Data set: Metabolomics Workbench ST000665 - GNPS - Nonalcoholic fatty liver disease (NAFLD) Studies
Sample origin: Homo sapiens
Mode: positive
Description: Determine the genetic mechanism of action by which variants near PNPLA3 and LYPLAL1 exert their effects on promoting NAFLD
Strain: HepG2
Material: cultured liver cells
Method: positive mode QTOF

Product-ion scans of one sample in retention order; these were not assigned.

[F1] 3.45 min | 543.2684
m/z 148.8913 y 4
m/z 176.0301 y 1
m/z 195.0383 y 1
m/z 217.0211 y 1
m/z 232.9818 y 22
m/z 250.9902 y 4
m/z 250.9994 y 2
m/z 349.2406 y 5
m/z 349.2544 y 1
m/z 413.3100 y 2
m/z 423.1501 y 2
m/z 423.3301 y 1
m/z 483.2579 y 3
m/z 507.2087 y 1
m/z 525.3625 y 3
m/z 543.2688 y 100

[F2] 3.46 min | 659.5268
m/z 89.0611 y 1
m/z 177.1148 y 1
m/z 348.1147 y 2
m/z 349.2406 y 100
m/z 367.2521 y 15
m/z 599.4011 y 2
m/z 650.9667 y 2
m/z 659.5224 y 91

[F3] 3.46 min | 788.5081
m/z 184.0731 y 77
m/z 311.2599 y 4
m/z 313.2724 y 10
m/z 339.2877 y 3
m/z 367.2828 y 4
m/z 447.3054 y 4
m/z 449.3253 y 6
m/z 467.3348 y 4
m/z 489.3648 y 3
m/z 590.3251 y 4
m/z 605.4354 y 4
m/z 608.3583 y 4
m/z 611.4686 y 27
m/z 614.3712 y 4
m/z 629.4733 y 31
m/z 647.4871 y 25
m/z 674.4415 y 3
m/z 727.4647 y 4
m/z 752.5011 y 21
m/z 768.0445 y 3
m/z 770.5190 y 100

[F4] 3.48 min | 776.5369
m/z 184.0736 y 12
m/z 245.1947 y 1
m/z 287.2044 y 1
m/z 313.2694 y 1
m/z 436.2838 y 2
m/z 449.3267 y 1
m/z 582.3602 y 1
m/z 599.4311 y 1
m/z 599.4686 y 6
m/z 617.4523 y 2
m/z 617.4879 y 3
m/z 617.5049 y 1
m/z 617.5157 y 1
m/z 617.5350 y 2
m/z 635.4838 y 1
m/z 635.5231 y 2
m/z 716.4255 y 1
m/z 718.4404 y 1
m/z 739.5430 y 1
m/z 740.4913 y 1
m/z 740.5239 y 2
m/z 758.5284 y 26
m/z 774.0355 y 1
m/z 776.5295 y 100

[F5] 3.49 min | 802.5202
m/z 184.0730 y 11
m/z 339.2897 y 1
m/z 599.4830 y 1
m/z 608.4234 y 2
m/z 625.4813 y 1
m/z 625.5118 y 2
m/z 643.4869 y 2
m/z 643.5185 y 2
m/z 661.4993 y 2
m/z 744.4809 y 1
m/z 744.5207 y 1
m/z 766.5006 y 2
m/z 766.5372 y 2
m/z 770.5291 y 1
m/z 784.4640 y 1
m/z 784.5406 y 12
m/z 802.5279 y 100

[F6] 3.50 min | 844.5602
m/z 124.9997 y 1
m/z 184.0718 y 11
m/z 490.3253 y 2
m/z 504.3436 y 2
m/z 641.5021 y 1
m/z 703.5308 y 1
m/z 745.5233 y 1
m/z 784.3236 y 1
m/z 785.4387 y 1
m/z 786.5062 y 1
m/z 786.5282 y 1
m/z 790.5256 y 1
m/z 801.4517 y 1
m/z 808.4846 y 2
m/z 808.5613 y 5
m/z 812.5132 y 1
m/z 826.5008 y 1
m/z 826.5718 y 18
m/z 827.5009 y 1
m/z 836.4854 y 1
m/z 841.8740 y 1
m/z 844.5637 y 100

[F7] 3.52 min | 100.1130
m/z 53.0411 y 4
m/z 55.0570 y 100
m/z 67.0549 y 1
m/z 83.0867 y 76
m/z 100.1128 y 52

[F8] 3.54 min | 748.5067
m/z 147.1201 y 1
m/z 184.0728 y 16
m/z 185.0754 y 1
m/z 186.0797 y 1
m/z 313.2629 y 2
m/z 339.2926 y 1
m/z 341.0967 y 1
m/z 369.2114 y 1
m/z 400.2542 y 1
m/z 496.3451 y 1
m/z 563.4713 y 1
m/z 589.4633 y 3
m/z 589.4793 y 4
m/z 589.5021 y 1
m/z 607.4808 y 2
m/z 610.7776 y 1
m/z 685.5319 y 1
m/z 695.4858 y 1
m/z 712.4694 y 2
m/z 713.4749 y 1
m/z 730.4631 y 1
m/z 730.5127 y 20
m/z 730.5509 y 1
m/z 731.4259 y 1
m/z 748.5139 y 100

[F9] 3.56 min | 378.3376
m/z 71.0878 y 1
m/z 83.0885 y 1
m/z 95.0861 y 1
m/z 100.1113 y 2
m/z 100.1226 y 1
m/z 107.0897 y 1
m/z 116.9697 y 1
m/z 117.9808 y 1
m/z 173.0515 y 1
m/z 195.0348 y 3
m/z 201.0451 y 5
m/z 235.1655 y 2
m/z 256.9618 y 2
m/z 256.9726 y 1
m/z 257.9569 y 5
m/z 258.9653 y 1
m/z 274.9707 y 2
m/z 279.0919 y 31
m/z 337.2477 y 1
m/z 343.3116 y 5
m/z 361.3177 y 14
m/z 378.3356 y 100

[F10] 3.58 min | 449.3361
m/z 59.0629 y 92
m/z 71.0860 y 7
m/z 116.9690 y 33
m/z 122.0252 y 2
m/z 123.0813 y 6
m/z 170.9285 y 8
m/z 184.0728 y 56
m/z 195.0351 y 12
m/z 195.0427 y 17
m/z 244.8302 y 9
m/z 255.0068 y 36
m/z 255.1119 y 9
m/z 295.1007 y 10
m/z 330.9417 y 18
m/z 354.9428 y 4
m/z 386.3472 y 15
m/z 388.9787 y 23
m/z 404.3656 y 12
m/z 431.3887 y 16
m/z 449.3394 y 100

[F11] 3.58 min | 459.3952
m/z 59.0627 y 5
m/z 100.1105 y 2
m/z 184.0744 y 2
m/z 207.0773 y 2
m/z 338.9678 y 4
m/z 371.1846 y 1
m/z 399.2148 y 1
m/z 399.2588 y 100
m/z 400.2656 y 5
m/z 417.2744 y 2
m/z 424.3720 y 4
m/z 442.3875 y 1

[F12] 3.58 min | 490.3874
m/z 55.0560 y 2
m/z 100.1121 y 43
m/z 125.0038 y 1
m/z 184.0745 y 15
m/z 184.0832 y 5
m/z 195.0285 y 4
m/z 383.3238 y 6
m/z 391.2869 y 8
m/z 405.2765 y 11
m/z 420.7788 y 6
m/z 431.2392 y 3
m/z 473.3206 y 8
m/z 490.3852 y 100
